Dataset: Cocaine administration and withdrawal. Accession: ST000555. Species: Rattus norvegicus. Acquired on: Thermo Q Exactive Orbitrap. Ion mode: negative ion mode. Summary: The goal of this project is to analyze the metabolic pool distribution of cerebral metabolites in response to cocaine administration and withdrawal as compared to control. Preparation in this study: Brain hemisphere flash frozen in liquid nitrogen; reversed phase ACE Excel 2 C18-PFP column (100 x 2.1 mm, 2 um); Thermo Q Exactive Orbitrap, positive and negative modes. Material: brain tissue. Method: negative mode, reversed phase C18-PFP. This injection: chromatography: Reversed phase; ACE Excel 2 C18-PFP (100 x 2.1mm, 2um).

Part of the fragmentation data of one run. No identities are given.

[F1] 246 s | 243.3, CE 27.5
78.9;100.0
198.1;4.4
199.0;2.0
225.2;3.4

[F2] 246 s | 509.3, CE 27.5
389.3;32.1
390.3;9.3
447.4;2.3
473.3;10.6
474.3;4.3
491.3;100.0
492.4;29.1

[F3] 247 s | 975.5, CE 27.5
487.3;100.0
567.3;34.1

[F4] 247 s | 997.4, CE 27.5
509.3;25.2
571.3;2.4
589.2;100.0
590.3;4.2

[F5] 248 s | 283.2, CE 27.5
221.2;100.0
222.2;7.4
265.2;42.1
266.3;5.1

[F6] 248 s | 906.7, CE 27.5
806.8;3.9
810.7;3.3
816.7;5.9
822.8;3.2
845.9;3.7
846.6;4.2
852.2;11.6
852.9;2.9
855.9;3.2
862.2;5.2
880.5;26.5
881.5;6.3
884.4;27.0
885.3;10.7
886.3;15.4
887.1;11.6
888.6;5.7
890.0;9.7
890.7;100.0
891.6;3.0
894.3;4.7
896.4;31.7

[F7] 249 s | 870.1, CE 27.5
802.8;14.4
803.6;4.2
806.8;6.8
807.6;8.8
810.1;19.5
811.0;8.1
813.3;3.8
814.9;14.7
821.0;7.1
821.9;3.8
829.0;12.9
836.5;26.0
837.4;7.1
846.8;5.5
850.3;27.1
851.0;17.4
852.3;4.8
853.3;27.1
853.9;23.7
855.2;40.9
856.2;10.0
857.9;100.0

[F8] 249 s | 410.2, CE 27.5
128.0;22.5
281.1;93.1
282.2;8.5
366.2;12.0
392.2;100.0
393.3;10.3

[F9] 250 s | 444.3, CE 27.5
127.9;34.8
146.1;24.9
271.2;23.3
272.2;3.4
299.2;2.3
314.3;18.9
315.2;46.6
316.2;10.4
354.1;6.5
357.2;2.2
382.5;4.7
383.2;2.7
400.2;53.8
401.2;11.1
414.3;3.1
426.2;100.0
427.2;24.9

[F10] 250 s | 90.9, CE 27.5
59.0;6.8
71.0;7.5
88.9;4.1
91.0;100.0

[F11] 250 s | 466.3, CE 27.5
168.0;100.0
169.1;3.2
247.0;4.3
276.1;4.8
281.2;4.7
299.2;48.0
300.2;10.8
328.1;3.8
337.3;6.0
342.2;3.6
361.2;4.5
371.3;3.2
378.5;10.4
379.3;8.5
404.5;3.5
421.4;9.8
422.3;36.5
423.3;12.5
436.4;4.0
447.4;11.2
448.2;73.8
449.3;28.9

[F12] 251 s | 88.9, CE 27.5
87.9;4.2
89.0;100.0

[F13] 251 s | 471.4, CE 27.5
277.4;2.5
321.1;2.4
334.3;2.6
339.3;12.0
340.3;3.1
352.4;43.4
353.4;7.8
356.3;27.9
357.3;9.5
365.5;2.7
378.2;2.8
383.4;2.3
396.3;100.0
397.3;26.8
409.2;46.8
410.3;18.2
414.5;10.4
427.3;49.2
428.4;13.0
453.3;43.5
454.3;11.3

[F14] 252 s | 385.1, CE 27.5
305.1;100.0
306.2;19.8

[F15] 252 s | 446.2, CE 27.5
127.9;21.9
146.1;6.1
180.0;2.6
256.3;2.5
262.0;2.8
265.5;2.0
273.2;25.0
274.1;2.9
303.7;4.6
316.1;3.9
317.2;14.1
318.3;3.3
384.5;8.8
385.1;2.4
401.1;9.6
402.3;49.3
403.4;13.3
407.0;15.1
427.1;14.2
428.2;100.0
429.4;22.9

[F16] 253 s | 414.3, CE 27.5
277.3;13.3
294.2;4.0
321.2;7.7
322.3;2.4
323.1;2.1
326.2;3.8
334.3;3.2
335.0;2.8
338.1;5.4
339.3;72.2
340.4;11.6
341.1;2.7
352.2;81.5
353.3;18.0
355.2;4.8
357.4;15.1
369.2;4.7
370.3;42.7
371.3;7.1
378.3;3.3
396.2;100.0
397.3;31.4

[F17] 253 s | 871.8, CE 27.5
772.2;46.8
776.0;14.5
781.9;25.6
782.8;12.9
788.0;38.6
788.9;14.5
798.0;22.9
817.3;24.7
821.6;10.4
827.2;16.4
836.2;10.7
845.7;41.6
846.4;10.7
850.0;23.5
851.9;100.0
852.7;17.7
854.6;10.5
855.6;83.5
856.4;62.5
859.7;10.7
861.7;71.4
862.7;10.2

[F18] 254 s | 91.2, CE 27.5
59.0;5.2
71.0;7.3
88.9;4.5
91.0;100.0

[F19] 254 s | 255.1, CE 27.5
109.0;15.7
112.9;28.1
126.1;24.8
154.9;27.6
183.0;16.6
186.0;16.2
192.3;34.2
193.2;15.8
197.1;30.2
200.1;13.7
210.3;50.3
211.1;82.6
214.1;24.1
219.1;13.5
223.0;33.5
224.2;23.0
225.1;16.6
227.3;42.1
237.0;100.0
238.3;26.7
239.7;33.3
255.2;69.9

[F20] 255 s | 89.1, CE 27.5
88.2;13.4
88.9;100.0

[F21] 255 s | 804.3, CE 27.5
725.8;5.2
735.0;10.9
744.8;3.9
745.7;4.4
749.9;4.2
763.5;51.3
767.3;9.4
769.3;7.4
773.2;47.1
774.0;25.1
777.3;9.3
779.4;71.1
780.2;20.6
783.1;36.9
783.9;22.6
784.7;6.5
787.8;17.5
788.6;14.4
789.5;100.0
790.4;10.7
791.9;6.8
793.9;47.5

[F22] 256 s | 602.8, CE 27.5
591.9;100.0

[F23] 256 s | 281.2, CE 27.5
263.1;100.0

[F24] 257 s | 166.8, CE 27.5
97.0;3.5
122.8;100.0
148.9;17.2
150.0;2.0
167.1;14.7

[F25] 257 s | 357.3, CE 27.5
277.2;10.3
278.1;3.5
294.9;9.9
311.4;3.2
312.6;6.7
321.3;16.7
322.2;4.1
330.5;2.1
338.1;2.4
339.3;100.0
340.3;21.0

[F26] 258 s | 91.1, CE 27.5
59.0;4.8
70.9;7.6
89.0;5.2
91.0;100.0

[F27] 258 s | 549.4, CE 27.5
233.1;2.7
415.5;2.6
463.4;100.0
464.4;27.2
487.3;67.5
488.4;21.8
505.4;2.1
506.4;2.8
531.4;50.6
532.5;14.7

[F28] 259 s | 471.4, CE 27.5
277.5;4.0
339.2;8.6
340.2;4.6
352.3;25.3
353.4;6.5
356.4;22.0
357.4;4.9
378.2;2.5
381.6;3.0
383.4;3.7
384.9;4.0
391.3;4.9
396.3;100.0
397.3;21.8
409.4;42.2
410.3;11.2
414.4;8.9
426.3;2.6
427.4;42.5
428.4;8.6
453.4;54.0
454.3;18.0

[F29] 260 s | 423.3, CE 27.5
136.4;5.6
154.0;49.8
155.0;9.3
166.9;9.3
208.2;4.5
249.3;5.2
261.3;8.6
305.2;8.9
328.2;4.9
332.0;5.6
335.4;6.0
357.4;4.5
360.4;5.1
362.0;5.7
377.1;7.3
378.2;45.1
379.2;19.3
380.1;11.7
390.2;15.5
405.1;100.0
406.1;29.4
407.2;12.7

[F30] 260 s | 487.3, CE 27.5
289.1;6.6
345.3;23.2
361.2;100.0
362.3;8.7
368.1;4.4
377.2;4.3
381.1;4.3
383.3;14.2
386.2;5.6
397.9;11.2
401.3;4.5
424.2;5.8
427.4;6.1
441.3;5.5
442.2;27.2
443.1;14.8
444.3;4.0
449.9;4.8
455.3;8.2
468.1;24.2
469.2;30.5
470.3;8.9

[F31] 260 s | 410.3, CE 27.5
128.0;43.2
146.1;5.4
154.0;4.6
281.1;100.0
282.3;17.3
341.9;3.5
365.4;8.0
366.2;14.7
367.2;2.7
391.4;5.7
392.3;9.4

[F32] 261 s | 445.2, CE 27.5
166.9;8.9
224.9;14.0
247.2;8.9
314.4;15.1
315.2;20.1
325.3;87.4
326.3;13.3
361.2;33.0
363.4;35.5
364.3;22.3
376.0;6.4
382.3;11.3
384.5;7.3
399.6;24.5
400.3;57.9
401.3;21.1
402.1;7.4
414.6;8.3
426.3;49.6
427.4;100.0
428.3;22.5
429.1;7.8

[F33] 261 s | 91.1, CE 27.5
59.0;5.0
70.9;7.3
89.0;3.0
90.9;100.0

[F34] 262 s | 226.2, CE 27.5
167.2;3.2
182.2;7.3
183.3;4.8
184.1;100.0
185.1;10.4

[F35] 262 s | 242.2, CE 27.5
74.0;4.5
86.0;7.9
167.0;16.0
168.0;2.3
180.1;100.0
181.1;9.7
197.1;7.6
198.1;15.3
199.0;3.4
212.9;3.7
223.2;2.0
224.2;15.9
225.1;7.6

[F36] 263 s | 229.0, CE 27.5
111.1;100.0
155.0;7.9
167.0;10.3
185.0;4.8
188.9;16.2
210.3;4.0
211.0;4.6

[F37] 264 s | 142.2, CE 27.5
70.8;2.0
98.0;1.1
99.0;2.0
112.0;0.9
112.9;1.9
114.1;0.9
123.0;2.0
124.0;0.7
125.1;1.8
127.1;6.7
133.4;1.4
142.0;100.0

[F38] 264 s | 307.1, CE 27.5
231.1;2.1
233.2;4.2
245.2;2.6
257.1;3.0
259.2;100.0
260.2;17.5
261.2;85.0
262.3;16.3
263.2;5.1
279.2;9.4
280.2;2.7
289.0;9.6

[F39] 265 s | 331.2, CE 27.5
162.0;60.2
163.0;4.5
177.1;2.6
189.2;6.4
243.2;30.4
244.3;4.8
253.1;3.2
256.1;2.3
269.2;68.0
270.2;11.8
287.2;100.0
288.1;22.4
295.3;2.0
313.2;34.0
314.2;8.7

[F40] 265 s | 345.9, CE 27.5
266.0;100.0
267.0;17.3

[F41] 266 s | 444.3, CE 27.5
127.9;60.7
146.0;71.1
147.1;4.7
225.0;6.2
243.2;5.5
253.3;8.0
271.2;32.1
272.1;12.6
314.4;23.5
315.2;62.9
316.3;12.5
319.2;3.8
338.1;3.7
363.3;4.3
382.3;7.3
385.3;4.5
389.2;3.3
400.1;69.8
401.3;18.8
417.4;3.9
426.1;100.0
427.3;40.9

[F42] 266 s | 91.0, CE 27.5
59.1;5.0
70.9;5.8
88.9;3.0
90.9;100.0

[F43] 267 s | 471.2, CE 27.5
154.0;30.5
206.9;14.3
341.3;32.8
342.3;18.1
346.3;24.6
351.7;10.0
357.2;15.8
373.5;14.9
378.3;9.6
383.0;22.0
402.4;20.7
411.2;11.6
414.6;12.4
426.1;100.0
427.1;38.8
428.4;19.7
435.3;26.0
437.6;9.6
451.8;13.7
452.6;54.2
453.4;60.5
454.3;24.0

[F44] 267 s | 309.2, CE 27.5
247.2;100.0
248.2;17.1
265.3;4.6
291.2;57.4
292.2;9.3

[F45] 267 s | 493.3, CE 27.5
373.4;21.8
374.5;5.6
448.1;4.8
449.1;3.5
475.2;100.0
476.4;32.6
493.1;2.8

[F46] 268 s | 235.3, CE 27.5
78.9;82.7
108.1;3.6
110.9;3.5
123.1;4.4
144.1;3.0
146.9;3.3
161.8;5.6
163.2;3.8
172.4;4.4
178.2;3.9
180.9;4.1
190.1;11.7
191.0;31.7
192.1;16.6
202.1;14.3
202.9;3.4
204.1;3.1
206.1;4.1
207.1;5.3
217.0;33.2
218.0;8.6
220.2;100.0

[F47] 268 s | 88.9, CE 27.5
88.9;100.0

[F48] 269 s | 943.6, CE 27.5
492.4;5.4
618.4;26.4
620.3;100.0
621.4;27.3
622.3;6.3
638.5;5.6
739.5;21.9
753.0;4.9
761.1;38.7
810.9;4.2
811.8;5.5
839.2;4.4
848.7;6.7
849.6;6.1
851.1;7.9
870.7;50.5
871.7;4.7
907.6;14.5
908.5;6.6
921.6;4.6
922.5;6.3
924.2;6.2

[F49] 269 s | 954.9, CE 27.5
618.4;31.4
619.4;14.4
620.4;13.0
624.4;6.1
642.4;66.1
643.4;15.2
738.5;7.6
772.1;22.4
851.2;6.2
922.6;28.1
928.5;21.5
929.3;20.2
930.1;8.9
930.7;7.3
931.4;30.5
932.2;10.4
935.1;7.0
937.4;100.0
938.2;8.6
938.8;11.9
940.3;6.7
945.7;7.0

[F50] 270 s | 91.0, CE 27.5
59.0;6.9
71.0;6.2
89.0;2.2
91.0;100.0

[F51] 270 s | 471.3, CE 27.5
154.2;2.1
275.8;3.7
276.9;2.2
287.3;4.6
314.2;2.3
331.3;2.0
387.3;3.0
392.2;4.6
397.1;2.4
400.6;2.8
426.2;5.2
427.1;8.1
428.1;2.2
433.3;3.6
434.1;2.1
452.0;4.2
453.3;100.0
454.4;12.0

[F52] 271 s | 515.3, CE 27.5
393.4;3.8
411.3;28.7
412.4;7.5
497.3;100.0
498.2;26.2

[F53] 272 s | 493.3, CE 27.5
223.4;2.1
373.4;34.1
374.4;10.2
431.3;4.5
446.4;5.2
447.3;2.3
448.0;3.3
449.3;10.0
450.2;7.0
457.3;16.2
458.3;3.3
460.3;2.2
461.2;9.1
475.2;100.0
476.4;26.3
493.1;8.7

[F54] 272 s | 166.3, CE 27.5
57.3;2.1
93.0;3.7
97.0;9.1
101.8;4.0
109.2;4.8
115.9;4.5
118.7;2.3
121.1;27.7
121.7;7.2
122.8;88.7
124.0;8.2
133.0;6.4
136.8;43.7
138.0;6.6
138.8;4.7
148.9;100.0
150.0;14.5
151.0;13.4
157.2;98.9
166.2;61.6

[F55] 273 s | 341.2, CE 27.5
223.1;100.0
241.2;4.2
297.1;20.4
298.1;15.3
323.2;4.9

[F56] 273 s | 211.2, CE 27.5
154.0;100.0
155.1;2.1
167.0;49.4

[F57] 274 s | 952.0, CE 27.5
929.7;59.5
930.4;100.0
936.5;3.2
937.2;2.3

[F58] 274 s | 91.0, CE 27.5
58.9;3.8
71.0;6.9
89.0;2.9
90.9;100.0

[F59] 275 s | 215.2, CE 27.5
85.0;4.1
113.0;5.9
169.1;100.0
170.0;12.4
171.1;5.2
179.1;7.8
180.2;2.2
195.1;7.7
197.0;18.4
198.1;3.4
215.3;4.8

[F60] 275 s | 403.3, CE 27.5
125.0;2.3
130.3;2.6
131.1;3.7
143.0;16.6
149.0;4.8
161.1;3.1
179.0;12.7
193.0;3.2
223.2;100.0
224.2;13.8
284.2;10.2
296.9;2.3
300.9;6.4
340.0;4.0
342.3;2.9
358.3;6.6
359.1;10.3
372.2;4.8
374.9;4.6
384.2;7.2
385.2;17.7
386.2;2.3

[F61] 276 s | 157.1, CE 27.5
157.0;100.0

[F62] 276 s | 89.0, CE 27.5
87.9;2.4
88.9;100.0

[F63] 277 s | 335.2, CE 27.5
100.9;4.9
153.2;3.6
187.0;7.2
214.5;3.7
233.1;2.3
257.2;13.4
272.3;9.5
273.3;10.0
275.2;26.6
289.1;3.1
290.2;8.6
291.3;7.7
294.9;100.0
295.9;5.1
299.0;6.9
307.0;3.5
313.0;3.2
316.2;18.0
317.2;33.9
319.1;2.3
322.0;2.5
